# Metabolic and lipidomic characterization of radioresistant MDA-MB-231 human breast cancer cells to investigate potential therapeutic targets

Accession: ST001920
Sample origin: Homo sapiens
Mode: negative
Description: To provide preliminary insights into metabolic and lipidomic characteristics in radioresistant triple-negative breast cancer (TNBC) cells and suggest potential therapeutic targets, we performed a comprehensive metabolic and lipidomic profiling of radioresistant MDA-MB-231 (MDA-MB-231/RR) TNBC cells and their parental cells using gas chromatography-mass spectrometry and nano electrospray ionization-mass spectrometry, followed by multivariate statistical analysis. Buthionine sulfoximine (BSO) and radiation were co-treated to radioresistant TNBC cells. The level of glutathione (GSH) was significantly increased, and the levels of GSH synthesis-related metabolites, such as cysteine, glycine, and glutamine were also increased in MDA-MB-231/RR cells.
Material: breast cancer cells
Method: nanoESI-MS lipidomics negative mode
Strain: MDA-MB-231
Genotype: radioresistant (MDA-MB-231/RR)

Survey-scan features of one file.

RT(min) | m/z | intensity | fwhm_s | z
0.68 | 629.8 | 3.2e3 | 3 | -
0.68 | 861.6 | 3.2e3 | 7 | -
0.68 | 599.2 | 3.1e3 | 8 | -
0.68 | 606.5 | 3.1e3 | 1 | -
0.68 | 810.8 | 2.6e3 | 2 | -
0.68 | 589.5 | 2.6e3 | 4 | -
0.68 | 1060.6 | 2.4e3 | 4 | -
0.68 | 733.6 | 2.2e3 | 1 | -
0.68 | 638.1 | 2.1e3 | 4 | -
0.68 | 601.1 | 2.0e3 | 3 | -
0.68 | 1029.8 | 2.0e3 | 6 | -
0.68 | 1039.1 | 2.0e3 | 2 | -
0.68 | 1043.7 | 1.9e3 | 4 | -
0.68 | 621.2 | 1.9e3 | 2 | -
0.68 | 782.0 | 1.8e3 | 4 | -
0.68 | 1044.1 | 1.4e3 | 1 | -
0.68 | 858.9 | 1.4e3 | 1 | -
0.68 | 1088.6 | 3.0e3 | 2 | 1
0.68 | 831.4 | 2.7e3 | 4 | -
0.68 | 1012.7 | 2.5e3 | 4 | -
0.68 | 812.5 | 2.5e3 | 4 | -
0.68 | 604.9 | 2.4e3 | 10 | -
0.68 | 817.5 | 2.1e3 | 2 | -
0.68 | 622.1 | 2.1e3 | 4 | -
0.68 | 1055.4 | 2.0e3 | 5 | 1
0.68 | 771.5 | 1.7e3 | 2 | -
0.68 | 659.1 | 1.5e3 | 2 | -
0.68 | 650.0 | 1.5e3 | 1 | -
0.68 | 847.6 | 1.4e3 | 1 | -
0.68 | 658.2 | 1.4e3 | 1 | -
0.68 | 646.2 | 1.4e3 | 1 | -
0.68 | 851.3 | 1.3e3 | 1 | -
0.68 | 597.1 | 3.9e3 | 5 | -
0.68 | 598.4 | 3.8e3 | 2 | -
0.68 | 722.6 | 3.4e3 | 4 | -
0.68 | 592.5 | 3.4e3 | 2 | -
0.68 | 1014.6 | 2.6e3 | 3 | -
0.68 | 693.5 | 2.5e3 | 5 | -
0.68 | 817.8 | 2.4e3 | 1 | -
0.68 | 830.5 | 2.4e3 | 4 | -
0.68 | 1056.5 | 2.2e3 | 4 | -
0.68 | 648.3 | 2.1e3 | 5 | -
0.68 | 666.2 | 2.0e3 | 2 | -
0.68 | 866.4 | 2.0e3 | 5 | -
0.68 | 813.9 | 2.0e3 | 2 | -
0.68 | 1083.9 | 1.8e3 | 2 | -
0.68 | 734.6 | 1.8e3 | 2 | -
0.68 | 541.1 | 1.3e3 | 2 | -
0.68 | 613.8 | 3.9e3 | 4 | -
0.68 | 758.4 | 3.9e3 | 5 | -
0.68 | 589.7 | 3.4e3 | 2 | -
0.68 | 599.4 | 2.7e3 | 2 | -
0.68 | 625.2 | 2.2e3 | 8 | -
0.68 | 886.2 | 2.1e3 | 1 | -
0.68 | 1053.5 | 1.9e3 | 2 | 1
0.68 | 645.0 | 1.7e3 | 1 | -
0.68 | 1047.3 | 1.4e3 | 1 | -
0.68 | 838.5 | 3.4e3 | 5 | -
0.68 | 551.4 | 3.3e3 | 3 | -
0.68 | 758.6 | 3.1e3 | 1 | -
0.68 | 510.3 | 3.1e3 | 3 | -
0.68 | 716.6 | 2.4e3 | 6 | -
0.68 | 791.5 | 2.4e3 | 5 | -
0.68 | 553.0 | 2.2e3 | 11 | -
0.68 | 842.4 | 2.0e3 | 3 | -
0.68 | 731.9 | 1.8e3 | 2 | -
0.68 | 654.2 | 1.7e3 | 1 | -
0.68 | 1112.3 | 1.6e3 | 1 | -
0.68 | 1044.9 | 1.3e3 | 1 | -
0.69 | 581.2 | 3.6e3 | 4 | -
0.69 | 553.2 | 3.2e3 | 6 | 1
0.69 | 832.9 | 2.9e3 | 4 | -
0.69 | 636.0 | 2.6e3 | 3 | -
0.69 | 642.9 | 2.6e3 | 3 | -
0.69 | 1030.4 | 2.5e3 | 3 | -
0.69 | 1070.5 | 2.4e3 | 3 | -
0.69 | 1027.0 | 2.1e3 | 2 | -
0.69 | 791.8 | 1.9e3 | 1 | -
0.69 | 814.4 | 1.8e3 | 4 | -
0.69 | 1029.8 | 1.8e3 | 3 | -
0.69 | 1055.0 | 1.7e3 | 3 | -
0.69 | 569.6 | 1.6e3 | 1 | -
0.69 | 1081.0 | 1.6e3 | 1 | -
0.69 | 573.0 | 1.6e3 | 1 | -
0.69 | 860.8 | 1.4e3 | 2 | -
0.69 | 593.4 | 3.9e3 | 3 | -
0.69 | 560.2 | 3.5e3 | 2 | -
0.69 | 548.9 | 2.6e3 | 3 | -
0.69 | 884.6 | 2.5e3 | 3 | -
0.69 | 811.9 | 2.0e3 | 1 | -
0.69 | 1107.8 | 1.9e3 | 2 | -
0.69 | 708.5 | 1.7e3 | 2 | -
0.69 | 1092.8 | 1.6e3 | 1 | 1
0.69 | 814.2 | 1.6e3 | 1 | -
0.69 | 912.6 | 1.5e3 | 1 | -
0.69 | 615.1 | 3.4e3 | 2 | -
0.69 | 1086.7 | 2.6e3 | 4 | -
0.69 | 628.2 | 2.5e3 | 3 | -
0.69 | 865.6 | 2.5e3 | 4 | -
0.69 | 605.1 | 2.4e3 | 3 | -
0.69 | 602.0 | 2.3e3 | 6 | -
0.69 | 1013.5 | 2.3e3 | 3 | -
0.69 | 751.8 | 2.2e3 | 1 | -
0.69 | 1055.8 | 2.2e3 | 4 | -
0.69 | 889.6 | 2.1e3 | 5 | -
0.69 | 657.1 | 1.9e3 | 3 | -
0.69 | 483.0 | 1.6e3 | 1 | -
0.69 | 1081.3 | 1.6e3 | 1 | -
0.69 | 1072.3 | 1.4e3 | 1 | -
0.69 | 1113.6 | 1.2e3 | 1 | -
0.69 | 834.4 | 3.7e3 | 4 | -
0.69 | 618.1 | 3.4e3 | 12 | 1
0.69 | 1040.6 | 3.2e3 | 4 | 1
0.69 | 640.2 | 3.1e3 | 4 | -
0.69 | 571.1 | 2.2e3 | 1 | -
0.69 | 1084.5 | 2.1e3 | 1 | -
0.69 | 548.2 | 1.8e3 | 5 | -
0.69 | 765.5 | 1.7e3 | 1 | -
0.69 | 522.9 | 1.6e3 | 2 | -
0.69 | 757.2 | 1.6e3 | 1 | -
0.69 | 649.1 | 1.5e3 | 1 | -
0.70 | 552.2 | 3.9e3 | 4 | -
0.70 | 758.3 | 3.8e3 | 9 | -
0.70 | 816.4 | 3.5e3 | 2 | 1
0.70 | 569.3 | 3.4e3 | 6 | -
0.70 | 617.1 | 3.4e3 | 5 | -
0.70 | 775.8 | 3.2e3 | 2 | -
0.70 | 580.8 | 3.0e3 | 2 | -
0.70 | 767.6 | 2.7e3 | 3 | -
0.70 | 1087.4 | 2.5e3 | 6 | -
0.70 | 777.6 | 2.4e3 | 1 | -
0.70 | 1037.0 | 2.4e3 | 4 | -
0.70 | 859.7 | 2.4e3 | 2 | -
0.70 | 509.9 | 2.3e3 | 3 | -
0.70 | 604.5 | 2.2e3 | 3 | -
0.70 | 624.4 | 2.2e3 | 4 | -
0.70 | 1035.4 | 2.2e3 | 1 | 1
0.70 | 1090.9 | 2.2e3 | 2 | -
0.70 | 1091.5 | 1.7e3 | 5 | -
0.70 | 904.5 | 1.7e3 | 1 | -
0.70 | 845.6 | 1.7e3 | 1 | -
0.70 | 1115.5 | 1.4e3 | 1 | -
0.70 | 1075.6 | 1.4e3 | 1 | -
0.70 | 829.5 | 1.2e3 | 1 | -
0.70 | 721.6 | 3.8e3 | 3 | -
0.70 | 540.2 | 3.6e3 | 5 | -
0.70 | 693.6 | 3.1e3 | 3 | -
0.70 | 633.3 | 3.0e3 | 3 | -
0.70 | 1012.1 | 2.8e3 | 3 | -
0.70 | 641.3 | 2.8e3 | 7 | -
0.70 | 834.9 | 2.6e3 | 2 | -
0.70 | 1059.8 | 2.5e3 | 3 | -
0.70 | 634.2 | 2.4e3 | 4 | -
0.70 | 773.7 | 2.3e3 | 6 | -
0.70 | 752.5 | 2.1e3 | 1 | -
0.70 | 1090.4 | 1.5e3 | 1 | -
0.70 | 815.5 | 1.4e3 | 1 | -
0.70 | 630.3 | 3.1e3 | 5 | -
0.70 | 774.7 | 2.7e3 | 1 | -
0.70 | 864.7 | 2.6e3 | 4 | -
0.70 | 656.1 | 2.4e3 | 4 | -
0.70 | 1063.6 | 2.3e3 | 3 | -
0.70 | 846.1 | 2.2e3 | 1 | -
0.70 | 804.3 | 2.1e3 | 1 | -
0.70 | 747.0 | 2.0e3 | 1 | -
0.70 | 1038.5 | 1.8e3 | 1 | -
0.70 | 1082.4 | 1.8e3 | 1 | -
0.70 | 1085.2 | 1.7e3 | 1 | -
0.70 | 1081.6 | 1.6e3 | 1 | -
0.70 | 1034.6 | 1.6e3 | 2 | -
0.70 | 1043.8 | 1.6e3 | 1 | -
0.70 | 1099.1 | 1.5e3 | 1 | -
0.70 | 659.5 | 1.5e3 | 2 | -
0.70 | 551.2 | 3.0e3 | 4 | -
0.70 | 1095.7 | 2.3e3 | 6 | 1
0.70 | 641.8 | 2.1e3 | 2 | -
0.70 | 601.9 | 2.1e3 | 3 | -
0.70 | 1058.3 | 2.0e3 | 8 | -
0.70 | 1076.7 | 1.7e3 | 1 | -
0.70 | 623.0 | 1.7e3 | 2 | -
0.70 | 1031.8 | 1.5e3 | 3 | -
0.70 | 557.0 | 3.6e3 | 2 | -
0.70 | 766.6 | 3.2e3 | 8 | -
0.70 | 1012.7 | 2.5e3 | 3 | -
0.70 | 811.5 | 2.3e3 | 2 | -
0.70 | 1089.1 | 1.8e3 | 2 | -
0.70 | 733.5 | 1.5e3 | 2 | -
0.71 | 589.1 | 3.6e3 | 3 | -
0.71 | 556.8 | 3.6e3 | 2 | -
0.71 | 550.2 | 3.6e3 | 4 | -
0.71 | 576.3 | 3.4e3 | 2 | -
0.71 | 534.1 | 3.1e3 | 4 | -
0.71 | 1039.7 | 2.8e3 | 3 | -
0.71 | 508.2 | 2.7e3 | 3 | -
0.71 | 986.4 | 2.7e3 | 1 | -
0.71 | 634.9 | 2.5e3 | 6 | -
0.71 | 625.3 | 2.3e3 | 3 | -
0.71 | 548.1 | 2.2e3 | 2 | -
0.71 | 574.0 | 2.2e3 | 2 | -
0.71 | 1087.1 | 1.8e3 | 1 | 1
